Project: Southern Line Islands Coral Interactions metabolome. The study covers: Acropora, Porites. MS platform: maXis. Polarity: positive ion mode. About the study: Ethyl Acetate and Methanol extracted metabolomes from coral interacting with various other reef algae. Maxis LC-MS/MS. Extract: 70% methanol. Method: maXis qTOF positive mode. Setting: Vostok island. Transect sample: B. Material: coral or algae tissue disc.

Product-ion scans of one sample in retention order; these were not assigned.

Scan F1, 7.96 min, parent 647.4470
Mass;intensity
343.1956;100
344.1956;23
361.2057;16
362.2059;12
328.2245;11
644.4967;7
378.3188;7
645.4548;7
108.8629;6
327.2159;6
421.2609;6
340.7479;6
374.3150;6
347.3003;6

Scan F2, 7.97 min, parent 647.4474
Mass;intensity
343.1951;100
344.1973;36
361.2052;26
327.2129;13
645.4069;9
365.3208;9
449.1987;7
343.3688;6
255.0953;6
375.2553;6
192.0751;6
211.0961;6
268.1483;6
140.8786;6

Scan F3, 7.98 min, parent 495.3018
Mass;intensity
185.0820;100
225.0757;82
493.2751;76
495.2979;74
150.0691;69
433.2588;68
165.0557;68
207.0585;68
167.0723;66
282.6969;54
231.1753;49
208.1769;47
260.1650;45
193.0473;44

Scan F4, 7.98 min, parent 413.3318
Mass;intensity
413.3260;100
153.0531;35
327.2212;21
93.0738;18
323.1981;18
349.2095;18
223.1245;17
211.1684;15
229.0618;15
346.2404;15
233.0735;15
211.1452;14
97.0870;13
153.0954;13

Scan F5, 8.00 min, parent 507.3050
Mass;intensity
197.0837;100
505.3333;98
489.2876;60
504.3262;54
343.1970;43
429.2742;40
447.2716;38
184.0809;37
282.3177;33
198.0935;31
268.1125;29
251.1184;28
254.3147;26
216.0904;26

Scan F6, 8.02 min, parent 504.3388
Mass;intensity
236.1266;100
444.3014;89
181.1265;87
162.9742;82
501.3852;77
197.0781;76
501.3568;71
253.1473;65
502.2694;64
502.3818;63
392.2112;61
237.1371;57
429.2924;56
123.0772;52

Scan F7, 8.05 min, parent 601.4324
Mass;intensity
335.2168;100
349.2069;77
235.1732;72
293.1960;69
209.1300;68
344.2033;67
273.1837;65
343.1900;65
123.0549;64
350.2185;59
137.0634;55
278.8379;55
393.7599;54
123.0791;52

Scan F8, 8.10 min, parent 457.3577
Mass;intensity
343.2007;100
336.2327;46
349.2188;46
403.3598;46
129.0679;45
195.0989;45
167.0574;44
231.0964;44
137.1009;43
193.0775;42
263.1395;42
110.1019;41
134.9976;41
273.1083;40

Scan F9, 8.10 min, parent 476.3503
Mass;intensity
343.1951;100
361.2063;19
344.1928;16
221.1530;13
305.2488;12
474.3025;11
121.0999;11
362.2057;11
345.2043;10
287.2404;9
135.1179;9
343.0440;9
176.9255;8
306.2527;8

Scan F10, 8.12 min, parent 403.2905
Mass;intensity
343.1910;100
154.0596;78
109.0622;70
125.1012;54
327.2263;51
249.1884;50
131.0859;46
184.0239;46
179.1029;45
193.1189;43
193.1632;42
207.0926;42
317.2119;42
401.2240;42

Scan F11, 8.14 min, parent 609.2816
Mass;intensity
591.2587;100
592.2556;63
533.2466;56
607.2490;55
261.1720;53
607.4207;52
531.2351;48
548.2288;48
553.3329;44
185.1299;43
301.2147;43
299.1561;42
307.1469;42
519.3391;42

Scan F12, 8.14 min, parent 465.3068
Mass;intensity
463.3004;100
140.9929;82
197.0195;48
405.2241;48
163.1524;44
151.1584;41
111.1213;39
122.9856;39
237.1197;39
321.1936;38
462.2887;38
216.2481;37
309.9578;37
344.2025;37

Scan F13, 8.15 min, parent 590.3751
Mass;intensity
336.2254;100
279.1606;95
534.3212;88
223.0945;87
530.3390;87
121.0672;78
277.1855;76
199.1478;68
131.0905;67
375.2472;67
173.1548;66
330.9400;66
233.1462;64
153.0558;62

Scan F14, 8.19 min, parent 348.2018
Mass;intensity
293.2102;100
179.1449;91
219.1778;54
149.1316;42
331.2815;37
207.0896;35
292.2391;35
124.0858;31
319.2281;29
193.0773;29
147.1172;28
239.0512;27
147.0583;27
165.1284;27

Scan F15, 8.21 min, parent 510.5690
Mass;intensity
492.5540;100
282.3117;73
179.0740;48
163.0759;43
121.1021;36
198.0873;36
258.2852;36
104.1076;29
493.5881;28
213.0811;27
180.0709;26
109.1078;25
314.1659;25
137.1030;25

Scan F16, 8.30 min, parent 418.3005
Mass;intensity
153.0558;100
306.1570;74
291.2172;69
124.1125;57
329.2007;55
115.0771;54
127.0768;53
373.2488;53
361.1841;52
220.1759;49
93.0679;48
149.1001;48
206.1085;48
226.1041;48

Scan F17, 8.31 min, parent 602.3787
Mass;intensity
542.3348;100
275.1447;81
521.4069;77
293.1683;76
335.2186;75
159.1227;72
276.2088;70
286.3087;66
361.2537;64
177.0949;63
413.3216;63
119.1586;61
317.1400;61
498.1957;61

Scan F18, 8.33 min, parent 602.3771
Mass;intensity
239.1003;100
325.2113;88
275.1493;79
228.1314;78
409.2700;73
542.3487;68
274.1382;66
521.3895;66
292.1484;61
344.3497;61
224.1329;57
400.7333;57
153.1221;53
296.2368;51

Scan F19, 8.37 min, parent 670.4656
Mass;intensity
670.4621;100
187.1337;32
533.4210;27
294.0658;25
177.1160;24
405.2686;23
261.1415;23
430.5031;22
175.1324;21
186.1208;21
273.1856;21
381.1807;21
235.1714;21
268.1120;21

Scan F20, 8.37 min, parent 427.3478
Mass;intensity
318.1674;100
109.0975;87
194.1381;71
157.0208;67
215.1151;62
291.1991;61
176.1057;59
107.0904;56
197.0803;54
109.0696;52
319.1813;52
361.2083;52
425.4922;52
222.1153;51

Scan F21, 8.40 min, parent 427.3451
Mass;intensity
427.3388;100
313.2182;30
425.3418;29
176.1071;26
149.0954;18
225.0580;18
335.2118;17
194.1196;16
204.0963;16
233.1463;16
318.1690;16
123.0793;15
123.1235;15
167.1450;15

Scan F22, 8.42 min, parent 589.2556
Mass;intensity
587.2314;100
587.4052;74
587.4179;66
533.2559;66
313.2059;57
331.2206;50
530.3298;44
262.1492;43
511.2163;40
470.3216;39
587.3572;38
574.3965;38
528.3273;36
293.2305;36

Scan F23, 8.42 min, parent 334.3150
Mass;intensity
295.1941;100
332.3292;76
107.0843;74
224.2764;56
149.0954;55
167.0395;45
105.0696;43
110.0622;40
151.1511;40
259.1002;40
96.0913;38
224.1322;38
117.0757;37
253.1566;37

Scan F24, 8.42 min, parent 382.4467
Mass;intensity
382.4417;100
331.2212;61
295.1966;45
313.2066;38
109.0997;34
119.0848;31
321.2306;29
186.9270;27
137.1079;27
151.1633;27
161.1294;27
248.1340;26
283.1487;26
241.0374;26

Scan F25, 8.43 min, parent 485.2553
Mass;intensity
482.5334;100
348.1539;68
347.1411;65
453.8549;50
483.3074;45
175.0904;41
187.1502;41
313.1591;40
347.2743;37
371.3022;34
483.2572;34
483.5352;34
349.1461;32
375.2474;32

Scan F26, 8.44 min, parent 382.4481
Mass;intensity
295.1975;100
331.2155;59
235.1167;56
214.2568;50
201.0879;47
113.0578;45
139.1124;45
130.1602;44
317.2396;44
355.2493;44
93.0700;43
198.1353;43
291.2707;43
270.3068;42

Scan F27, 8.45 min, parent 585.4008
Mass;intensity
421.2519;100
423.2540;35
422.2564;33
335.2158;27
366.8515;26
528.3223;26
237.1168;24
543.2720;24
101.0627;24
237.1444;23
300.1244;23
278.2338;22
313.1232;22
197.1161;21

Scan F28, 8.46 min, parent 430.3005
Mass;intensity
318.1660;100
427.3401;43
68.9817;40
371.2191;35
127.0432;32
428.3438;28
138.0580;26
129.0928;24
319.1970;24
333.2213;24
415.3189;24
202.0852;23
375.3356;23
149.1026;22

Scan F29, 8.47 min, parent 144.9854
Mass;intensity
131.9642;100
115.0750;35
104.9611;29
123.9618;29
103.9563;15

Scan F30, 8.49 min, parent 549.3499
Mass;intensity
377.1926;100
489.3155;83
437.2162;56
225.0744;44
547.4201;37
546.3742;34
490.3285;33
295.1889;29
378.2207;29
438.2190;21
391.3074;20
419.2829;19
505.2605;18
95.0522;17

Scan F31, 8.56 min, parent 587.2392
Mass;intensity
587.2306;100
543.2391;25
545.2474;14
335.1994;13
585.3864;13
529.3700;10
421.2576;10
527.2115;10
531.3271;9
207.1069;9
266.1831;8
173.0971;8
318.1830;8
441.7880;8

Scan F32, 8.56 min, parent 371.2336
Mass;intensity
116.9077;100
176.0238;100
138.1001;88
109.1038;85
110.9757;82
177.0870;82
317.1791;82
113.0535;80
252.0714;80
265.1190;80
89.0438;77
173.1129;77
179.0710;77
110.1102;73

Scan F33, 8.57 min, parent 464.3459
Mass;intensity
250.1465;100
190.1217;95
355.2528;95
278.1394;94
191.1079;80
232.1271;79
273.1280;72
284.0703;68
249.1507;63
208.1422;62
296.1495;62
79.9668;60
163.0752;60
384.2138;60

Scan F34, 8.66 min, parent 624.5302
Mass;intensity
510.5633;100
283.1927;99
317.1434;88
320.1504;76
621.4139;76
239.0909;71
209.1253;69
265.2615;68
310.2099;66
622.3561;66
171.0684;65
479.2938;65
133.1033;63
175.1323;62

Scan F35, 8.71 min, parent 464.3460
Mass;intensity
191.1076;100
250.1509;83
462.2034;83
306.2256;68
318.1796;66
207.1414;65
232.1342;65
149.1270;63
217.1125;60
327.0378;60
190.1188;59
201.1019;59
399.2732;59
353.2339;56

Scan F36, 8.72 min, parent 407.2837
Mass;intensity
295.1534;100
405.2284;80
369.2494;62
407.2807;59
345.2115;58
347.2209;55
123.1169;54
136.9355;54
353.2826;54
309.2086;52
277.2453;51
183.0339;48
263.1494;48
274.1225;48

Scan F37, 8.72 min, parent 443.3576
Mass;intensity
441.3540;100
387.2552;35
390.2494;34
123.0462;31
347.3484;30
191.1053;30
274.8248;30
165.0877;29
106.9566;28
135.0555;28
131.0154;28
297.2110;28
409.7890;27
170.1042;27

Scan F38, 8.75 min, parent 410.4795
Mass;intensity
135.0822;100
186.2164;99
214.2598;98
353.2847;69
395.9154;66
333.3410;58
113.0979;57
242.3026;52
408.1745;51
121.0987;50
239.1836;50
283.2020;50
382.2461;49
322.3823;48

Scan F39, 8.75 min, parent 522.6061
Mass;intensity
410.4698;100
407.2020;97
520.4098;95
347.8230;89
519.3870;87
196.8652;84
192.1824;82
375.3588;82
519.4567;80
249.1914;77
293.0905;75
418.3053;75
104.1085;74
240.0863;74

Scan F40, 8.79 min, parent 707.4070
Mass;intensity
707.4003;100
158.9620;54
226.9502;48
188.1015;42
195.1501;40
347.1701;39
337.2917;38
121.0978;37
301.2146;35
311.1712;35
355.1026;34
390.8430;33
617.2973;32
199.1365;31

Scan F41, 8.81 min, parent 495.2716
Mass;intensity
226.9526;100
265.1480;70
297.1248;56
359.3192;56
152.1509;52
339.1693;49
350.2659;49
243.8074;47
91.0608;46
181.0900;46
99.0796;44
386.8161;44
280.7088;43
357.1795;43

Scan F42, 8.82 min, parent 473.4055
Mass;intensity
172.1142;100
415.3551;70
305.0957;67
417.2207;64
361.1574;62
471.3823;59
454.4352;55
173.0891;52
387.1959;50
362.1559;49
121.0145;47
135.0044;47
175.1112;46
415.2392;46

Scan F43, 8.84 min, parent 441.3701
Mass;intensity
119.0913;100
287.2353;99
302.2070;78
161.1452;77
235.1789;77
109.1085;74
175.1167;72
312.6653;71
261.2195;69
357.1686;69
201.1629;68
206.9008;68
223.0886;66
259.2090;65

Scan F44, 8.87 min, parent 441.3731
Mass;intensity
181.0490;100
109.0660;39
189.1759;27
153.0509;26
179.1562;22
187.0712;22
287.2256;21
358.3168;21
56.9637;20
109.1050;20
174.1567;20
149.1293;20
121.1035;20
182.0691;20

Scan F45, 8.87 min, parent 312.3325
Mass;intensity
244.1279;100
116.9873;87
127.0073;81
150.1397;75
161.1528;73
201.0793;73
95.0464;70
272.1357;68
150.0983;65
167.1063;65
109.9933;64
212.1759;62
310.3033;62
95.0853;60

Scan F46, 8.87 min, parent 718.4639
Mass;intensity
715.4552;100
716.4400;78
381.8145;67
716.4513;67
221.1043;66
463.3036;65
151.1437;60
367.2021;59
399.2095;58
411.2026;58
295.1523;56
379.1785;56
407.2104;55
436.2792;55

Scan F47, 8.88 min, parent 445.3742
Mass;intensity
443.3076;100
442.2527;93
443.3513;87
148.0546;85
112.0864;84
188.9899;79
218.1636;74
279.1241;72
321.2365;72
113.0635;71
370.7960;69
142.0598;68
121.1045;66
389.1649;65

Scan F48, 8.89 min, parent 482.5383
Mass;intensity
464.5162;100
254.2824;57
258.2789;45
480.5103;42
109.1018;40
465.5232;36
231.2538;35
138.0651;33
226.2560;33
478.3450;30
235.0678;30
239.1038;30
292.7467;30
236.1628;29

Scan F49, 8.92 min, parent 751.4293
Mass;intensity
709.3776;100
711.3779;66
710.3824;59
712.3913;25
713.3718;22
118.0963;20
166.1274;19
175.1192;18
101.0626;17
709.5042;17
158.9670;16
227.0657;16
328.1829;16
235.0950;16

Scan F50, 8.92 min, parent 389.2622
Mass;intensity
105.0773;100
148.0690;89
335.1791;86
256.1290;84
387.2821;84
287.0297;82
279.1471;81
169.0880;79
264.1637;79
274.9828;77
319.2238;77
325.2581;77
344.3462;77
387.2486;75

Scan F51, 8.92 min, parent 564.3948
Mass;intensity
158.9654;100
370.2635;90
561.4259;80
295.1520;66
482.3811;66
504.3635;61
392.2419;60
503.3220;58
169.0828;53
561.3419;53
505.3196;48
562.8442;46
352.2504;45
373.1602;45

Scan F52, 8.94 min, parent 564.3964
Mass;intensity
504.3642;100
226.9518;98
482.3820;92
335.2146;82
197.0781;77
561.4350;69
505.3575;68
258.1330;63
483.3905;55
357.2883;53
482.4304;53
333.2134;50
503.3645;49
123.0449;48

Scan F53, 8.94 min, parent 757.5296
Mass;intensity
713.3959;100
757.5247;85
186.1247;66
414.7465;62
226.9510;53
273.2163;48
215.1487;46
277.1982;43
244.1599;42
556.9990;42
545.3597;42
273.1858;41
320.7330;41
335.2401;41

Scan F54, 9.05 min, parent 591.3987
Mass;intensity
479.2658;100
589.2934;41
589.4423;39
137.0985;38
588.4861;37
191.0941;36
331.2102;36
171.1023;34
555.8778;34
225.0668;32
226.1579;32
278.1671;32
445.3367;32
459.1359;32

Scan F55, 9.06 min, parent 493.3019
Mass;intensity
493.2953;100
109.1008;88
323.1475;83
149.0321;80
271.1055;63
117.0712;62
363.7243;58
265.1644;56
286.3121;56
217.1534;55
266.1440;55
303.2422;55
379.2812;55
205.0840;53

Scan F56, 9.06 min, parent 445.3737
Mass;intensity
443.3464;100
443.3048;74
385.2365;68
106.9710;57
429.2569;57
163.0719;51
123.0430;50
169.0544;49
201.1554;49
299.2489;49
305.1792;49
375.3511;49
400.2916;47
125.9396;45

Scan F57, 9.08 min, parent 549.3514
Mass;intensity
547.3622;100
547.3995;98
376.1919;83
165.0547;82
183.0680;81
377.1946;76
546.3710;72
489.3163;68
161.1274;57
437.2072;53
490.3044;51
293.1683;50
317.1734;49
547.4571;47

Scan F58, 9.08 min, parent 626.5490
Mass;intensity
283.1934;100
266.1372;81
298.1700;80
262.1371;70
559.3773;65
510.5532;64
563.3657;61
248.1266;59
306.3207;58
280.1528;57
311.2190;57
624.5297;57
201.0905;56
302.0753;54

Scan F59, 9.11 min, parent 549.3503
Mass;intensity
546.3749;100
547.3770;87
293.1765;83
547.3279;54
392.2968;47
305.2144;44
429.2946;44
153.0609;43
391.2725;39
184.0673;38
547.4655;38
492.5449;37
489.3537;37
433.2502;36

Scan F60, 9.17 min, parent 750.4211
Mass;intensity
709.3791;100
711.3757;53
710.3857;51
712.3799;31
477.3124;9
748.4573;9
359.2551;8
710.4453;8
380.4154;7
361.2050;6
748.5451;6
713.3821;6
413.2664;6
418.3622;6
